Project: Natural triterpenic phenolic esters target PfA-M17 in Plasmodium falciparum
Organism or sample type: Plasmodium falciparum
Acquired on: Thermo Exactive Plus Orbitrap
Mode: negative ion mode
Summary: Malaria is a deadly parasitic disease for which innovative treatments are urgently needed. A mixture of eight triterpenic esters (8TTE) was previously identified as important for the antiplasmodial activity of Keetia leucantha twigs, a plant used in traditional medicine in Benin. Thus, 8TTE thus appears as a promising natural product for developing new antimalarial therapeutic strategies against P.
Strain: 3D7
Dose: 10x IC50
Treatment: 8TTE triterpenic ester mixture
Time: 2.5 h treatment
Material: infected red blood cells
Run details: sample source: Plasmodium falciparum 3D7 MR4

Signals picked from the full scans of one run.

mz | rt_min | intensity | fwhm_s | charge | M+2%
96.969 | 0.09 | 1.0e6 | 4 | - | -
96.969 | 0.14 | 1.1e6 | 4 | - | -
116.928 | 0.16 | 6.9e5 | 6 | - | -
116.928 | 0.29 | 7.9e5 | 7 | - | -
96.969 | 0.31 | 1.0e6 | 3 | - | -
116.928 | 0.32 | 8.2e5 | 3 | - | -
116.928 | 0.34 | 8.0e5 | 3 | - | -
116.928 | 0.41 | 8.2e5 | 4 | - | -
217.002 | 0.43 | 2.7e6 | 25 | - | -
155.001 | 0.43 | 8.3e5 | 31 | - | -
96.969 | 0.50 | 1.1e6 | 8 | - | -
96.969 | 0.63 | 9.5e5 | 3 | - | -
116.928 | 0.67 | 9.6e5 | 5 | - | -
116.928 | 0.72 | 1.1e6 | 15 | - | -
96.969 | 0.75 | 9.9e5 | 10 | - | -
208.912 | 0.77 | 6.3e5 | 2 | - | -
236.991 | 0.81 | 9.5e5 | 4 | 1 | 16
176.980 | 0.81 | 5.4e5 | 4 | 1 | 39
343.036 | 0.82 | 3.2e6 | 3 | 1 | 33
425.039 | 0.83 | 4.2e5 | 4 | 1 | 27
142.020 | 0.85 | 2.4e6 | 2 | - | -
284.028 | 0.85 | 4.9e5 | 5 | 1 | 14
365.030 | 0.86 | 2.8e6 | 6 | 1 | 16
447.033 | 0.86 | 2.5e6 | 5 | 1 | 11
529.036 | 0.86 | 6.9e5 | 5 | 1 | 13
141.013 | 0.87 | 5.2e5 | 2 | - | -
156.990 | 0.88 | 3.0e6 | 3 | - | -
143.020 | 0.88 | 1.3e6 | 6 | - | -
116.928 | 0.91 | 4.6e5 | 6 | - | -
141.004 | 0.94 | 4.1e5 | 5 | - | -
141.004 | 0.99 | 5.4e5 | 5 | - | -
169.047 | 1.04 | 9.4e5 | 13 | - | -
157.993 | 1.06 | 5.8e5 | 7 | - | -
169.047 | 1.07 | 1.1e6 | 3 | - | -
321.999 | 1.12 | 1.1e6 | 11 | - | -
119.034 | 1.13 | 6.5e5 | 24 | - | -
158.988 | 1.14 | 1.5e6 | 8 | - | -
223.013 | 1.14 | 7.2e5 | 10 | - | -
463.007 | 1.14 | 4.7e5 | 25 | - | -
141.013 | 1.17 | 3.4e6 | 6 | - | -
141.029 | 1.17 | 9.8e5 | 4 | - | -
141.011 | 1.17 | 6.1e5 | 11 | - | -
141.037 | 1.17 | 5.4e5 | 4 | - | -
141.003 | 1.18 | 1.2e6 | 2 | 1 | -
157.993 | 1.18 | 1.1e6 | 7 | - | -
140.778 | 1.18 | 5.9e5 | 3 | - | -
140.994 | 1.18 | 4.5e5 | 9 | - | -
732.013 | 1.19 | 9.7e5 | 13 | 1 | 7
797.039 | 1.19 | 1.5e6 | 22 | 1 | -
141.024 | 1.20 | 6.6e5 | 6 | - | -
141.061 | 1.20 | 5.8e5 | 3 | - | -
141.008 | 1.20 | 5.5e5 | 5 | - | -
682.022 | 1.20 | 4.2e5 | 8 | 1 | -
169.047 | 1.21 | 1.8e6 | 7 | - | -
307.026 | 1.21 | 1.7e6 | 12 | 1 | -
650.011 | 1.21 | 1.4e6 | 11 | - | -
240.991 | 1.21 | 9.5e5 | 9 | - | -
486.999 | 1.21 | 8.6e5 | 11 | - | -
141.034 | 1.21 | 8.4e5 | 9 | 1 | -
140.999 | 1.21 | 6.9e5 | 10 | - | -
723.023 | 1.21 | 5.5e5 | 12 | 2 | -
141.038 | 1.21 | 5.3e5 | 4 | - | -
651.005 | 1.21 | 5.3e5 | 9 | - | -
141.009 | 1.21 | 5.0e5 | 6 | - | -
756.037 | 1.21 | 4.7e5 | 12 | 2 | -
731.010 | 1.22 | 4.7e6 | 13 | - | -
764.024 | 1.22 | 8.6e5 | 13 | - | -
127.001 | 1.22 | 5.2e5 | 9 | - | -
145.097 | 1.22 | 4.6e5 | 12 | - | -
141.254 | 1.22 | 4.4e5 | 8 | - | -
154.062 | 1.23 | 2.0e6 | 2 | - | -
746.984 | 1.23 | 1.7e6 | 11 | 1 | -
140.778 | 1.23 | 8.9e5 | 5 | - | -
102.056 | 1.23 | 6.8e5 | 3 | - | -
254.967 | 1.23 | 5.1e5 | 7 | - | -
141.256 | 1.23 | 4.9e5 | 3 | - | -
251.050 | 1.23 | 4.6e5 | 25 | - | -
158.988 | 1.24 | 2.9e6 | 6 | 1 | -
680.954 | 1.24 | 4.6e5 | 7 | - | -
582.978 | 1.25 | 3.7e6 | 9 | 1 | 12
418.973 | 1.25 | 3.6e6 | 8 | 1 | 14
500.975 | 1.25 | 3.3e6 | 7 | 1 | 12
664.981 | 1.25 | 2.7e6 | 9 | 1 | 15
336.970 | 1.25 | 2.7e6 | 9 | 1 | 17
772.011 | 1.25 | 7.5e5 | 11 | - | -
598.952 | 1.25 | 5.7e5 | 6 | - | -
156.027 | 1.26 | 8.3e5 | 2 | - | -
512.069 | 1.26 | 8.1e5 | 3 | 1 | -
594.072 | 1.26 | 5.8e5 | 3 | 1 | -
200.032 | 1.26 | 5.6e5 | 3 | - | -
446.041 | 1.26 | 5.2e5 | 3 | - | -
528.043 | 1.26 | 4.2e5 | 3 | - | -
236.064 | 1.27 | 4.4e6 | 4 | 1 | -
266.061 | 1.27 | 2.8e6 | 3 | 1 | -
348.064 | 1.27 | 2.6e6 | 3 | 1 | -
430.067 | 1.27 | 1.5e6 | 3 | 1 | -
255.107 | 1.27 | 9.1e5 | 3 | - | -
364.038 | 1.27 | 6.0e5 | 3 | - | -
610.046 | 1.27 | 4.8e5 | 3 | - | -
131.046 | 1.28 | 3.7e6 | 2 | - | -
173.104 | 1.28 | 2.3e6 | 3 | 1 | -
201.025 | 1.28 | 1.7e6 | 3 | - | -
318.067 | 1.28 | 9.5e5 | 3 | - | -
238.030 | 1.28 | 8.1e5 | 3 | - | -
320.033 | 1.28 | 6.3e5 | 3 | - | -
350.043 | 1.28 | 6.2e5 | 2 | - | -
377.054 | 1.28 | 4.8e5 | 2 | - | -
402.036 | 1.28 | 4.6e5 | 2 | - | -
416.051 | 1.28 | 4.1e5 | 2 | - | -
186.038 | 1.29 | 4.8e6 | 3 | 1 | -
88.040 | 1.29 | 4.0e6 | 2 | 1 | -
213.048 | 1.29 | 3.6e6 | 3 | 1 | -
156.027 | 1.29 | 3.3e6 | 2 | - | -
104.035 | 1.29 | 3.3e6 | 2 | 1 | -
321.079 | 1.29 | 2.9e6 | 3 | 1 | -
401.096 | 1.29 | 2.7e6 | 2 | 1 | -
263.096 | 1.29 | 2.2e6 | 2 | - | -
309.067 | 1.29 | 1.8e6 | 2 | 1 | -
130.050 | 1.29 | 1.5e6 | 2 | - | -
118.051 | 1.29 | 1.3e6 | 2 | 1 | -
483.099 | 1.29 | 1.3e6 | 2 | - | -
200.053 | 1.29 | 1.2e6 | 2 | - | -
252.046 | 1.29 | 1.2e6 | 2 | - | -
268.040 | 1.29 | 1.1e6 | 3 | - | -
391.070 | 1.29 | 9.7e5 | 2 | - | -
334.049 | 1.29 | 9.5e5 | 2 | - | -
295.051 | 1.29 | 9.1e5 | 2 | - | -
217.002 | 1.29 | 8.7e5 | 2 | - | -
403.082 | 1.29 | 6.4e5 | 2 | - | -
165.077 | 1.29 | 5.4e5 | 3 | - | -
212.053 | 1.29 | 4.7e5 | 3 | - | -
417.070 | 1.29 | 4.1e5 | 2 | - | -
89.024 | 1.30 | 2.4e6 | 2 | - | -
161.045 | 1.30 | 2.2e6 | 2 | - | -
180.059 | 1.30 | 1.6e6 | 2 | - | -
334.124 | 1.30 | 1.5e6 | 2 | - | -
155.001 | 1.30 | 1.4e6 | 2 | - | -
113.035 | 1.30 | 1.4e6 | 2 | 1 | -
143.034 | 1.30 | 1.3e6 | 2 | - | -
282.118 | 1.30 | 1.3e6 | 2 | - | -
364.115 | 1.30 | 1.2e6 | 3 | - | -
391.126 | 1.30 | 1.0e6 | 2 | - | -
335.067 | 1.30 | 8.9e5 | 3 | - | -
334.104 | 1.30 | 7.6e5 | 3 | - | -
256.090 | 1.30 | 5.2e5 | 2 | - | -
272.085 | 1.30 | 5.1e5 | 2 | - | -
242.075 | 1.30 | 4.8e5 | 2 | - | -
269.087 | 1.30 | 4.3e5 | 4 | - | -
311.109 | 1.31 | 2.6e6 | 2 | 1 | 14
405.141 | 1.31 | 2.0e6 | 2 | 1 | -
113.024 | 1.31 | 1.6e6 | 2 | - | -
348.120 | 1.31 | 1.3e6 | 2 | - | -
127.051 | 1.31 | 1.2e6 | 5 | 1 | -
392.160 | 1.31 | 1.0e6 | 3 | 1 | -
214.048 | 1.31 | 6.8e5 | 4 | - | -
378.130 | 1.31 | 6.2e5 | 2 | - | -
128.035 | 1.31 | 5.5e5 | 7 | - | -
513.144 | 1.31 | 5.1e5 | 3 | 1 | -
316.115 | 1.31 | 4.3e5 | 5 | - | -
369.144 | 1.32 | 2.6e6 | 3 | 1 | 7
333.078 | 1.32 | 1.6e6 | 3 | 1 | 5
310.113 | 1.32 | 6.8e5 | 7 | 1 | 37
130.050 | 1.33 | 4.3e6 | 6 | 1 | 11
735.268 | 1.33 | 9.7e5 | 4 | 1 | 13
215.032 | 1.33 | 5.5e5 | 3 | - | -
236.571 | 1.33 | 5.3e5 | 3 | - | -
507.185 | 1.33 | 5.1e5 | 6 | - | -
238.088 | 1.34 | 2.3e6 | 8 | - | -
713.286 | 1.34 | 1.6e6 | 5 | 1 | 11
89.024 | 1.35 | 4.6e6 | 6 | 1 | -
143.034 | 1.35 | 2.4e6 | 6 | 1 | -
140.011 | 1.35 | 1.5e6 | 2 | - | -
131.034 | 1.35 | 9.5e5 | 5 | - | -
161.045 | 1.37 | 3.9e6 | 6 | 1 | -
119.034 | 1.37 | 3.4e6 | 6 | 1 | -
113.024 | 1.37 | 2.4e6 | 8 | 1 | -
101.024 | 1.37 | 1.7e6 | 5 | 1 | -
88.040 | 1.38 | 2.2e6 | 2 | - | -
359.118 | 1.38 | 1.5e6 | 7 | 1 | 3
237.116 | 1.38 | 9.6e5 | 3 | 1 | -
149.045 | 1.38 | 8.4e5 | 11 | 1 | -
417.140 | 1.38 | 7.2e5 | 8 | - | -
87.008 | 1.38 | 4.3e5 | 11 | - | -
658.254 | 1.38 | 1.5e6 | 7 | 1 | 9
477.174 | 1.38 | 9.8e5 | 8 | 1 | 7
131.034 | 1.38 | 8.5e5 | 8 | 1 | -
130.062 | 1.38 | 6.3e5 | 2 | 1 | -
114.055 | 1.38 | 4.9e5 | 2 | - | -
131.046 | 1.39 | 2.1e6 | 3 | - | -
600.219 | 1.39 | 1.0e6 | 8 | 1 | -
236.991 | 1.39 | 6.5e5 | 7 | - | -
368.160 | 1.39 | 4.3e5 | 6 | - | -
616.207 | 1.39 | 4.2e5 | 7 | 1 | -
118.051 | 1.40 | 1.7e6 | 6 | - | -
422.142 | 1.41 | 2.7e6 | 10 | 1 | 2
88.040 | 1.41 | 2.1e6 | 3 | - | -
237.097 | 1.41 | 1.8e6 | 7 | - | -
328.127 | 1.41 | 6.7e5 | 10 | 1 | -
310.124 | 1.41 | 5.8e5 | 6 | 1 | -
320.074 | 1.42 | 3.8e6 | 10 | - | -
